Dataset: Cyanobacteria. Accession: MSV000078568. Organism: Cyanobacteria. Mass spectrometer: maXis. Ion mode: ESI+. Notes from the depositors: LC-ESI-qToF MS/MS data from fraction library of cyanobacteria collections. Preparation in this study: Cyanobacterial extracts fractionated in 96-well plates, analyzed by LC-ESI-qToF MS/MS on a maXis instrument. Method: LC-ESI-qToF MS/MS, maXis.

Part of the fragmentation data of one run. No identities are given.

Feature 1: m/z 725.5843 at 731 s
704.788[3%] | 687.772[13%] | 686.767[49%] | 685.765[100%] | 389.043[2%]

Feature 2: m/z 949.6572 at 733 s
709.648[18%] | 708.654[30%] | 707.642[73%] | 647.609[8%] | 621.565[20%] | 505.490[16%] | 504.488[48%] | 503.485[100%] | 363.100[9%] | 227.059[17%]

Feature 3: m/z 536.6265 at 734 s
534.103[56%] | 533.584[69%] | 504.572[63%] | 459.150[54%] | 415.232[55%] | 299.209[56%] | 266.083[69%] | 227.056[100%] | 150.120[55%] | 126.158[57%]

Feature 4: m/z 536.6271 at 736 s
505.243[53%] | 501.532[60%] | 494.762[68%] | 451.008[55%] | 371.335[100%] | 333.137[58%] | 264.934[53%] | 226.798[52%] | 198.075[62%] | 159.042[58%]

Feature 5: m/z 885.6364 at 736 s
883.242[57%] | 826.945[70%] | 609.586[53%] | 608.580[71%] | 548.527[60%] | 523.845[61%] | 363.104[90%] | 291.347[51%] | 227.056[100%] | 159.038[73%]

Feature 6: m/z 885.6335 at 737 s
827.972[45%] | 822.214[27%] | 611.574[28%] | 608.584[35%] | 548.531[41%] | 494.807[47%] | 363.102[51%] | 227.061[100%] | 131.016[32%] | 108.024[29%]

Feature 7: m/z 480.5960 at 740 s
478.404[62%] | 441.402[54%] | 417.470[50%] | 396.893[55%] | 394.190[63%] | 325.147[70%] | 301.762[57%] | 236.292[63%] | 227.005[100%]

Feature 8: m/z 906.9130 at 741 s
905.005[36%] | 903.994[32%] | 771.218[29%] | 635.190[35%] | 606.583[15%] | 492.485[20%] | 431.117[28%] | 363.102[35%] | 295.083[26%] | 227.062[100%]

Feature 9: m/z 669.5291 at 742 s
667.729[12%] | 640.744[11%] | 499.138[9%] | 441.809[9%] | 431.126[33%] | 399.022[9%] | 363.104[20%] | 295.077[9%] | 227.062[100%] | 159.043[26%]

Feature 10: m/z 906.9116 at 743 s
905.002[17%] | 904.005[37%] | 771.233[18%] | 635.181[18%] | 606.579[18%] | 567.157[26%] | 520.496[16%] | 499.139[25%] | 363.101[19%] | 227.061[100%]

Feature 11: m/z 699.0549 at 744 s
696.995[19%] | 636.214[11%] | 635.178[24%] | 567.165[45%] | 500.136[11%] | 499.151[30%] | 431.125[62%] | 363.103[37%] | 227.063[100%] | 159.038[20%]

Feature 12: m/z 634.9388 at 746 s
567.021[10%] | 529.526[9%] | 499.022[21%] | 432.019[14%] | 431.016[87%] | 363.017[88%] | 227.008[100%] | 224.854[10%] | 159.003[60%] | 151.113[9%]

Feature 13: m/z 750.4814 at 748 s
748.031[47%] | 747.023[39%] | 713.570[33%] | 712.555[15%] | 711.554[43%] | 710.559[38%] | 709.559[100%] | 703.027[12%] | 693.503[20%] | 227.006[22%]

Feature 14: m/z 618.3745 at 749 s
579.280[34%] | 578.290[35%] | 577.287[70%] | 523.224[28%] | 522.231[62%] | 521.224[67%] | 335.063[25%] | 333.068[71%] | 317.053[42%] | 315.058[100%]

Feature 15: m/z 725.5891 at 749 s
722.469[7%] | 721.456[8%] | 687.440[9%] | 686.436[52%] | 685.434[100%] | 420.884[6%] | 365.104[5%] | 362.923[5%] | 226.948[9%] | 158.964[6%]

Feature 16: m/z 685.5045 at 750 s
683.436[73%] | 682.810[34%] | 566.930[34%] | 471.037[35%] | 430.900[47%] | 420.264[34%] | 331.186[37%] | 231.092[33%] | 226.950[100%] | 158.971[35%]
